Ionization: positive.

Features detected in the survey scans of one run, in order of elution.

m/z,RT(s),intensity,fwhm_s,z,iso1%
581.567,952,8.0e1,3,-,-
585.501,952,7.8e1,15,-,-
621.598,952,6.5e1,6,-,-
397.341,952,6.1e1,5,-,-
693.628,952,5.9e1,5,-,-
408.353,952,5.8e1,3,-,-
415.305,952,5.7e1,5,-,-
291.252,952,5.6e1,11,-,-
541.436,952,5.6e1,6,-,-
744.576,952,4.9e1,4,-,-
384.348,952,4.2e1,3,-,-
649.649,952,4.0e1,5,-,-
500.514,952,3.7e1,3,-,-
518.460,952,1.2e2,13,-,-
493.444,952,1.0e2,33,-,-
648.631,952,9.6e1,30,-,-
443.333,952,8.6e1,17,-,-
433.346,952,8.2e1,18,-,-
491.423,953,9.9e1,9,-,-
544.479,953,9.4e1,6,-,-
479.429,953,9.3e1,24,-,-
582.586,953,8.6e1,8,-,-
478.426,953,8.6e1,9,-,-
422.366,953,7.7e1,15,-,-
583.486,953,7.1e1,7,-,-
425.377,953,6.3e1,12,-,-
504.451,953,9.9e1,8,-,-
379.300,953,9.6e1,9,-,-
527.425,953,8.0e1,6,-,-
365.289,953,5.5e1,14,-,-
474.399,953,5.4e1,5,-,-
407.929,953,4.0e1,4,-,-
549.510,954,1.1e2,5,-,-
509.478,954,1.0e2,23,-,-
477.411,954,9.4e1,36,-,-
591.560,954,8.3e1,6,-,-
656.570,954,7.9e1,4,-,-
589.545,954,7.8e1,5,-,-
354.291,954,4.9e1,6,-,-
456.447,954,4.8e1,11,-,-
569.573,954,4.6e1,8,-,-
637.645,954,4.2e1,3,-,-
791.596,954,4.1e1,8,-,-
521.479,954,1.2e2,16,-,-
598.508,954,8.4e1,5,-,-
607.590,954,8.4e1,6,-,-
476.414,954,7.0e1,8,-,-
635.622,954,6.9e1,2,-,-
641.544,954,6.5e1,4,-,-
541.545,954,6.3e1,8,-,-
395.330,954,3.9e1,3,-,-
530.451,955,9.9e1,4,-,-
603.557,955,8.1e1,4,-,-
439.387,955,7.6e1,8,-,-
459.344,955,7.5e1,5,-,-
684.598,955,6.8e1,5,-,-
217.106,955,5.6e1,13,-,-
726.644,955,5.4e1,11,-,-
704.695,955,3.7e1,6,-,-
535.490,955,1.2e2,10,-,-
526.525,955,1.2e2,11,-,-
473.358,955,7.7e1,3,-,-
611.526,955,6.3e1,5,-,-
555.462,955,5.5e1,4,-,-
672.636,955,4.9e1,6,-,-
688.669,955,4.3e1,7,-,-
383.316,955,3.8e1,3,-,-
507.455,956,1.0e2,4,-,-
543.450,956,1.0e2,8,-,-
411.357,956,7.4e1,8,-,-
664.668,956,6.7e1,5,-,-
407.330,956,4.9e1,3,-,-
426.391,956,4.6e1,6,-,-
512.510,956,1.3e2,23,1,38
485.382,956,1.2e2,10,-,-
559.481,956,9.3e1,6,-,-
596.605,956,9.0e1,6,-,-
450.392,956,9.0e1,14,-,-
644.603,956,7.0e1,3,-,-
568.471,956,6.8e1,5,-,-
542.568,956,4.3e1,5,-,-
431.330,956,3.8e1,4,-,-
565.543,957,1.3e2,16,-,-
600.534,957,1.2e2,5,1,57
466.425,957,1.1e2,9,-,-
527.436,957,9.4e1,4,-,-
585.494,957,8.6e1,9,-,-
491.430,957,7.6e1,6,-,-
497.486,957,7.5e1,5,-,-
658.630,957,5.1e1,12,1,64
499.502,957,4.8e1,7,-,-
402.289,957,4.4e1,8,-,-
542.443,957,1.3e2,10,-,-
366.313,957,9.6e1,6,-,-
379.300,957,9.0e1,3,-,-
513.413,957,8.4e1,6,-,-
626.549,957,7.9e1,7,-,-
391.287,957,7.7e1,14,-,-
659.532,957,7.2e1,6,-,-
611.506,957,6.9e1,6,-,-
483.399,957,6.5e1,5,-,-
397.331,957,6.2e1,6,-,-
457.357,957,6.1e1,3,-,-
408.923,957,5.9e1,4,-,-
568.457,957,5.3e1,5,-,-
500.402,957,4.8e1,6,-,-
389.288,957,4.4e1,6,-,-
622.616,958,1.0e2,10,-,-
561.508,958,9.7e1,13,-,-
513.420,958,8.1e1,4,-,-
377.300,958,6.5e1,13,-,-
486.394,958,6.4e1,15,-,-
647.628,958,5.1e1,11,-,-
142.991,958,3.6e1,21,-,-
636.626,958,1.0e2,5,1,45
465.404,958,9.8e1,27,-,-
436.378,958,8.7e1,22,-,-
313.238,958,7.0e1,15,-,-
716.542,958,5.5e1,8,-,-
434.361,958,5.2e1,27,-,-
514.533,958,4.1e1,9,-,-
537.514,959,1.2e2,29,-,-
581.569,959,9.8e1,5,-,-
567.562,959,8.7e1,14,-,-
616.470,959,8.7e1,4,-,-
467.426,959,8.3e1,17,-,-
640.574,959,8.0e1,6,-,-
659.520,959,7.7e1,3,-,-
463.395,959,7.4e1,6,-,-
660.644,959,6.9e1,4,-,-
638.558,959,5.4e1,5,-,-
384.344,959,4.1e1,6,-,-
215.127,959,4.0e1,5,-,-
145.956,959,3.7e1,13,-,-
600.506,959,1.3e2,4,-,-
489.374,959,1.2e2,4,-,-
584.496,959,1.0e2,5,-,-
357.263,959,9.9e1,7,-,-
504.438,959,9.2e1,5,-,-
497.475,959,8.8e1,16,-,-
473.369,959,8.5e1,5,-,-
453.399,959,7.6e1,4,-,-
700.573,959,7.3e1,6,-,-
533.367,959,6.8e1,6,-,-
642.552,960,1.1e2,4,-,-
545.471,960,9.2e1,3,-,-
441.356,960,9.0e1,10,-,-
676.664,960,7.5e1,12,-,-
140.996,960,6.8e1,25,-,-
446.343,960,6.5e1,5,-,-
707.496,960,5.8e1,12,-,-
471.354,960,5.6e1,9,-,-
383.317,960,4.4e1,4,-,-
715.613,960,4.3e1,8,-,-
420.344,960,4.2e1,5,-,-
591.559,960,1.1e2,8,-,-
539.530,960,9.8e1,37,-,-
617.579,960,6.6e1,3,-,-
674.649,960,6.4e1,15,-,-
429.309,960,6.3e1,4,-,-
609.613,960,5.7e1,5,-,-
500.508,960,3.8e1,4,-,-
525.511,961,9.4e1,3,-,-
512.520,961,9.2e1,5,-,-
443.341,961,8.8e1,3,-,-
603.558,961,8.7e1,8,-,-
569.462,961,7.2e1,9,-,-
474.389,961,5.7e1,4,-,-
367.306,961,5.6e1,5,-,-
409.355,961,5.3e1,4,-,-
549.509,961,1.2e2,11,-,-
507.462,961,1.0e2,5,-,-
357.258,961,1.0e2,5,-,-
623.288,961,9.2e1,9,-,-
630.589,961,9.1e1,16,-,-
273.167,961,7.5e1,25,-,-
363.280,961,7.5e1,4,-,-
568.465,961,5.7e1,4,-,-
542.559,961,4.9e1,4,-,-
352.308,961,4.7e1,12,-,-
434.369,961,4.7e1,11,-,-
622.283,961,4.7e1,3,-,-
431.325,961,4.1e1,7,-,-
442.434,961,3.7e1,6,-,-
634.617,962,1.2e2,13,-,-
582.591,962,1.1e2,4,-,-
519.454,962,9.9e1,8,-,-
449.376,962,9.3e1,22,-,-
425.367,962,9.0e1,13,-,-
557.466,962,8.3e1,5,-,-
554.436,962,6.9e1,10,-,-
243.884,962,6.3e1,16,-,-
698.608,962,6.3e1,4,-,-
365.284,962,6.1e1,12,-,-
397.341,962,5.6e1,4,-,-
658.632,962,5.0e1,7,-,-
688.662,962,4.6e1,7,-,-
546.497,962,1.3e2,11,-,-
506.460,962,1.2e2,54,-,-
598.514,962,1.1e2,6,-,-
